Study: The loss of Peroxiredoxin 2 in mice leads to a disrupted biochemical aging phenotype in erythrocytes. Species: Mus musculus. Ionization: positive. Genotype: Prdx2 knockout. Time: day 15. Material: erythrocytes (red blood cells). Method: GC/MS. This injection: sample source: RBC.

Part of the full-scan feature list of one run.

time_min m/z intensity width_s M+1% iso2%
3.03 182.2 1.0e6 2 - -
3.03 191.5 1.7e8 2 - -
3.03 76.0 2.2e7 2 - -
3.03 166.7 3.1e5 2 - -
3.03 180.9 5.3e5 2 - -
3.04 144.9 2.1e6 1 - -
3.06 221.1 6.7e7 1 23 11
3.06 205.1 6.5e6 1 20 22
3.06 220.3 6.3e6 1 - -
3.06 218.4 8.1e5 1 19 -
3.06 95.1 6.2e5 1 - -
3.06 217.4 4.2e5 1 - -
3.06 203.8 3.1e5 3 - -
3.09 129.6 4.2e5 2 - -
3.10 187.3 1.1e6 1 - -
3.12 130.1 2.8e6 1 - -
3.12 144.1 1.1e6 1 - -
3.12 129.2 5.1e5 2 - -
3.15 151.1 1.1e6 1 18 -
3.15 244.1 3.5e5 1 - -
3.19 147.0 7.7e6 1 13 7
3.19 153.0 4.3e6 1 15 -
3.19 155.0 1.4e6 1 16 6
3.19 66.1 1.1e6 1 - -
3.19 131.1 6.6e5 1 - -
3.19 181.1 6.2e5 1 - -
3.19 145.9 5.2e5 2 - -
3.19 52.1 3.7e5 1 - -
3.19 93.1 3.3e5 1 - -
3.19 183.1 3.1e5 1 - -
3.19 56.1 4.2e5 2 - -
3.20 89.1 8.4e5 1 7 -
3.21 116.1 5.9e5 1 - -
3.29 151.1 4.3e5 1 20 -
3.30 56.1 1.0e6 1 - -
3.30 69.0 5.7e5 1 - -
3.30 144.1 4.7e5 1 17 -
3.30 71.6 3.0e5 1 - -
3.30 206.7 2.6e5 1 - -
3.31 89.1 8.4e5 2 12 6
